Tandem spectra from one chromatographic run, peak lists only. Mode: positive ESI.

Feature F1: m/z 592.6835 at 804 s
strong (>30%): 574.659 575.616
medium (5-30%): 576.570 590.487
weak (<5%): 368.425 369.387 378.437 406.320 572.487 573.424 581.978

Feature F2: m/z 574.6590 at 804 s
strong (>30%): 376.356 377.461 556.523
medium (5-30%): 180.208 427.521 555.504 557.647
weak (<5%): 177.223 235.294 327.326 346.808 359.396 396.396 415.467 433.291 457.364 465.043 487.769 517.675 529.348 531.606 532.883 572.545

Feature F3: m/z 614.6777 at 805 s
strong (>30%): 369.258 371.384 406.499 415.397 553.372 577.470 579.739 594.474 595.411 596.547 597.589 598.558 612.586
medium (5-30%): 231.100 246.125 370.333 384.367 385.698 399.225 401.211 477.320 546.483 555.620 561.536 567.111 578.707 589.626 604.651

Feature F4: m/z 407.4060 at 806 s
strong (>30%): 360.361
medium (5-30%): 361.388

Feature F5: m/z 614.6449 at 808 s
strong (>30%): 371.242 577.583 579.283 594.627 595.515 596.640 597.442 598.428 605.102 612.732
medium (5-30%): 229.245 283.339 298.332 315.289 317.387 369.393 399.372 415.452 482.476 553.062 555.519 567.280 576.636 580.309 589.570 591.935 599.382 605.743

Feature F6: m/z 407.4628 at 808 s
strong (>30%): 360.402
medium (5-30%): 361.388
weak (<5%): 362.440

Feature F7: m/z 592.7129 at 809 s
strong (>30%): 574.564 575.529
medium (5-30%): 309.387 377.465 573.419 576.600 590.545
weak (<5%): 277.196 310.371 335.412 352.847 378.434 384.106 406.459 516.544 530.570 531.557 532.787 535.549 545.639 546.706 547.633 555.337 556.483 557.382 572.722 577.659 578.867

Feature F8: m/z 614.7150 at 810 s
strong (>30%): 579.633 594.509 595.537 596.523 597.430 598.375 612.471
medium (5-30%): 235.131 245.093 281.327 341.359 369.399 371.250 384.295 399.149 406.482 415.481 425.329 449.036 546.950 553.196 555.370 556.614 567.821 577.304 578.788 580.721 605.219

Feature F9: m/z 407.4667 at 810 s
strong (>30%): 360.420
medium (5-30%): 361.346
weak (<5%): 362.426

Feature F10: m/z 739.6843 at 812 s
strong (>30%): 384.420 681.691 703.591 719.688 721.094 721.769 722.604 723.437 737.627
medium (5-30%): 355.352 356.323 369.402 398.938 406.431 555.523 561.437 579.548 607.526 616.715 645.529 679.654 680.978 682.695 685.644 686.720 702.762 704.601 705.520

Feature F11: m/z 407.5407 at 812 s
strong (>30%): 360.381
medium (5-30%): 361.419
weak (<5%): 362.402

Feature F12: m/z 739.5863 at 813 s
strong (>30%): 384.334 681.545 703.655 721.603 722.650
medium (5-30%): 338.404 355.356 356.199 369.439 406.404 483.461 495.468 561.450 579.526 645.553 663.520 671.847 679.648 680.501 682.529 685.583 686.805 704.778 719.614 720.504 723.744 728.704 737.588

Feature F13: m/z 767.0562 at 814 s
strong (>30%): 338.395 384.184
medium (5-30%): 368.436 406.405 747.583 748.716 749.597 764.584 765.500
weak (<5%): 356.149 358.317 378.296 382.299 416.758 495.582 508.485 563.832 585.414 704.657 718.794 729.606 730.695 731.507 732.906 735.557 746.492 750.730 755.738

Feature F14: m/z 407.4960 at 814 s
strong (>30%): 360.378
weak (<5%): 405.781

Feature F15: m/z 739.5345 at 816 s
strong (>30%): 384.375 681.720 720.785 721.700 722.638
medium (5-30%): 310.351 356.392 368.422 406.425 561.607 579.604 597.362 616.555 663.513 671.480 677.422 679.598 680.844 685.247 702.908 703.672 704.846 719.681 723.412 728.734 730.070 736.996 737.668

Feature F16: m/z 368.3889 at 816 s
strong (>30%): 351.288
medium (5-30%): 97.134 139.172 165.064 189.208 193.084 211.181 235.193 315.389 334.280
weak (<5%): 123.095 163.160 166.140 195.178 208.099 209.263 221.139 227.275 238.230 239.178 267.094 298.333 299.182

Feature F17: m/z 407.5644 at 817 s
strong (>30%): 360.369
medium (5-30%): 361.386

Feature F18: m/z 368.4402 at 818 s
strong (>30%): 350.393
medium (5-30%): 221.282 315.331 333.342 334.401
weak (<5%): 95.060 109.112 121.132 139.152 163.177 175.227 189.156 191.031 193.173 199.116 203.232 233.287 239.222 245.253 251.313 300.195 308.385

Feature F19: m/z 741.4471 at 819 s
strong (>30%): 384.216 721.609 722.751 723.616 724.665
medium (5-30%): 355.330 356.303 357.218 385.267 406.472 467.567 495.720 579.448 580.535 645.643 663.564 681.402 682.489 685.786 686.739 703.731 704.696 705.603 720.820 725.606 730.773 739.122 739.783

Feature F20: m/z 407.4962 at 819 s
strong (>30%): 360.387
weak (<5%): 405.493

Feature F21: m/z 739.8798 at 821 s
strong (>30%): 356.300 384.194 681.576 703.602 720.661 721.600 722.618 723.599
medium (5-30%): 310.348 357.370 368.426 369.457 406.439 561.477 569.533 579.310 580.479 597.598 645.592 663.644 679.581 680.514 682.698 685.618 704.541 719.633 728.872 737.705

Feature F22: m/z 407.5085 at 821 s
strong (>30%): 361.447
weak (<5%): 267.039 349.365 363.359 389.220 405.400

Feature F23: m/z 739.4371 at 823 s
strong (>30%): 384.375 681.663 703.640 719.427 720.693 721.644 722.730
medium (5-30%): 310.297 338.406 355.150 356.302 368.440 406.323 439.460 467.532 521.603 561.616 569.361 579.435 603.371 607.472 663.512 679.650 685.498 702.801 705.123 736.818 737.630

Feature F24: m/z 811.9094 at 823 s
strong (>30%): 794.018 794.859
medium (5-30%): 368.421 406.389 427.233 537.640 671.345 705.511 706.607 707.645 719.577 721.762 730.900 735.612 738.956 739.782 753.670 779.740 780.754 781.717 785.549 792.731 795.702 801.202 809.569
weak (<5%): 679.938 743.949 791.586

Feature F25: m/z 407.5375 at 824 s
strong (>30%): 360.388
weak (<5%): 362.418 389.319 405.369

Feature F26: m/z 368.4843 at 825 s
strong (>30%): 350.422
medium (5-30%): 315.282 334.345 352.266
weak (<5%): 153.115 171.214 193.169 197.029 209.237 210.995 227.019 233.220 237.812 242.036 255.148 293.182 299.217 322.322

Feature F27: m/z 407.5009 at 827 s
strong (>30%): 360.429
medium (5-30%): 361.366
weak (<5%): 362.373 405.407

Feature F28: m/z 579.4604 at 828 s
strong (>30%): 327.317 341.363 385.308
medium (5-30%): 177.215 221.089 265.284 309.330 328.406 342.339 386.428 491.479 492.504 535.573
weak (<5%): 117.159 141.104 239.302 266.277 310.284 346.426 363.264 375.202 383.229 427.279 447.464 473.402 536.585 538.890 561.701

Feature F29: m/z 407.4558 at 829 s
strong (>30%): 362.391
medium (5-30%): 179.057 195.224 239.304 303.028 339.229 347.199 354.388 371.119 387.246 388.274 389.296 390.445 398.044
weak (<5%): 159.179 175.156 180.045 209.185 267.246 290.169 303.693 363.405

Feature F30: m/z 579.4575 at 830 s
strong (>30%): 177.180 327.276 341.313 385.344
medium (5-30%): 221.220 239.287 265.236 309.306 328.299 386.359 491.526 492.480 535.580
weak (<5%): 117.145 153.201 222.134 253.305 266.175 298.254 310.301 346.311 363.283 383.233 447.377 473.204 536.629 561.140 562.734

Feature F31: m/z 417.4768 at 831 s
strong (>30%): 383.319 397.391 398.964 415.447
medium (5-30%): 191.217 223.208 277.328 329.329 355.247 356.312 357.425 359.405 360.384 369.337 370.439 380.654 381.323 382.692 400.159 401.323
weak (<5%): 207.203 216.790 255.199 263.185 265.178 297.319 388.020 395.301

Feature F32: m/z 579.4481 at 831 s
strong (>30%): 133.116 177.178 327.379 341.366 385.311
medium (5-30%): 221.156 239.153 265.161 297.360 309.329 328.402 386.379 491.540 492.599 535.563
weak (<5%): 161.204 169.200 178.209 183.145 195.198 223.257 253.199 363.400 447.351 473.080 536.626 560.593 561.597

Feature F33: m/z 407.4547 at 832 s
strong (>30%): 360.363
weak (<5%): 389.328 390.289

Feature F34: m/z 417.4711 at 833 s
strong (>30%): 355.225 360.187 381.269 383.376 397.429 398.453 399.310 400.369 415.402
medium (5-30%): 183.173 193.193 205.174 251.180 263.164 283.288 289.237 349.147 356.317 357.208 358.279 370.394 372.342 373.342 379.410 380.358 387.012 401.317 409.394

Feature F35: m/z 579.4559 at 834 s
strong (>30%): 133.173 177.175 327.252 341.305 385.343 491.477
medium (5-30%): 221.245 239.243 265.149 297.220 309.261 328.203 342.234 386.334 492.574 535.507
weak (<5%): 141.144 161.169 169.210 178.190 253.277 266.186 283.250 310.223 447.508 473.102 536.395 561.270

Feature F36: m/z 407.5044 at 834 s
strong (>30%): 360.386
medium (5-30%): 361.378
weak (<5%): 362.329 389.412

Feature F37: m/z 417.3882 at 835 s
strong (>30%): 360.313 383.370 397.330 398.270 399.332 400.421
medium (5-30%): 183.210 211.219 229.175 249.227 256.799 283.084 340.389 341.262 348.233 355.177 357.428 359.442 361.359 364.994 372.387 374.379 378.676 381.156 382.302 386.347 389.359 406.798

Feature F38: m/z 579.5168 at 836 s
strong (>30%): 133.110 327.227 341.274 385.318
medium (5-30%): 177.195 221.192 265.282 297.356 309.251 328.326 342.399 386.356 491.486 492.557 535.448
weak (<5%): 161.181 167.199 178.143 205.166 222.259 239.237 266.306 283.353 383.193 447.498 473.413 536.578 559.547

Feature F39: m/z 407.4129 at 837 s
strong (>30%): 360.359
medium (5-30%): 361.382
weak (<5%): 389.370 405.287

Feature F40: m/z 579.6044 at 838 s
strong (>30%): 133.116 327.245 341.315 385.266
medium (5-30%): 177.230 221.197 239.295 265.223 283.186 297.314 309.292 328.305 342.277 386.402 491.440 492.565 535.431 536.580 543.447 561.376 562.536 577.446
weak (<5%): 161.189 253.231 447.535 544.483 559.493 560.428

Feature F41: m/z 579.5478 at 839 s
strong (>30%): 327.252 341.348 385.256
medium (5-30%): 177.131 221.134 265.216 283.349 297.364 309.357 328.303 342.399 386.396 491.508 492.573 535.530 536.622
weak (<5%): 117.099 127.144 139.135 155.117 195.233 222.169 223.270 239.193 253.185 447.535 473.087 561.485

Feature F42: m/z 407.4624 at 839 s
strong (>30%): 360.393
medium (5-30%): 361.434
weak (<5%): 388.365

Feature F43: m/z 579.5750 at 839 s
strong (>30%): 177.217 327.272 341.282 385.324
medium (5-30%): 221.205 265.132 283.237 297.305 309.298 328.277 342.380 386.324 491.399 492.519 535.509 543.305 577.522
weak (<5%): 117.148 161.152 222.240 223.228 239.268 253.179 447.451 536.591 560.583 561.478 562.331

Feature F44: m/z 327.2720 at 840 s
strong (>30%): 133.148 177.194 221.226
medium (5-30%): 178.140 239.132 283.222 309.320
weak (<5%): 87.105 151.061 222.160 240.129 265.098

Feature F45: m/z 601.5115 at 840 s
strong (>30%): 582.462 599.645
medium (5-30%): 581.643 583.509 584.436 585.214
weak (<5%): 327.282 329.292 355.413 363.397 371.238 387.292 406.325 420.853 465.263 495.387 525.545 533.208 539.528 541.404 545.377 546.606 547.675 553.977 564.506 565.480 567.589 588.172

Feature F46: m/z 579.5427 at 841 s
strong (>30%): 327.235 341.258 385.321
medium (5-30%): 177.184 221.240 265.230 283.196 297.278 309.199 328.166 342.356 386.326 491.424 492.587 535.431
weak (<5%): 134.172 141.160 161.090 169.103 178.173 205.128 239.264 253.276 310.206 383.385 447.468 473.291 536.589

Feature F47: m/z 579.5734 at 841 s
strong (>30%): 177.155 327.310 341.362 385.373
medium (5-30%): 221.215 239.142 265.193 283.222 297.368 309.175 328.384 342.394 386.451 491.458 492.454 535.489
weak (<5%): 253.178 310.239 383.298 447.459 536.595 543.387 544.457 559.424 560.586 561.516 562.456 577.505

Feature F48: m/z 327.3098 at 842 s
strong (>30%): 89.121 177.186 221.153 239.210 283.207 309.206
medium (5-30%): 134.160 222.203 265.255 310.239
weak (<5%): 131.097 195.193 223.267 266.196 284.187

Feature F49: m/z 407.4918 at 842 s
strong (>30%): 360.418
medium (5-30%): 361.416
weak (<5%): 388.342

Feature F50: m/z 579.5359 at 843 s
strong (>30%): 133.162 177.146 327.230 341.273 385.282
medium (5-30%): 221.209 265.211 283.289 309.250 328.305 342.417 386.340 491.542 492.535 535.449 536.591
weak (<5%): 134.157 161.164 169.167 195.242 239.253 253.294 266.276 310.293 339.382 383.300 473.244 561.217

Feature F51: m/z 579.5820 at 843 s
strong (>30%): 133.117 327.314 341.319 385.249
medium (5-30%): 177.117 221.201 239.268 265.241 283.282 297.355 309.235 328.282 342.347 386.343 491.497 492.523 535.548 561.292
weak (<5%): 161.161 178.229 253.235 298.273 383.330 447.479 536.660 543.524 562.370 577.543

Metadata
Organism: Halalkaliarchaeum desulfuricum
Instrument: LTQ XL
Material: archaeal biomass lipid extract
Setting: hypersaline lake isolate
Study: Lipidome of archaea From Hypersaline Lakes2
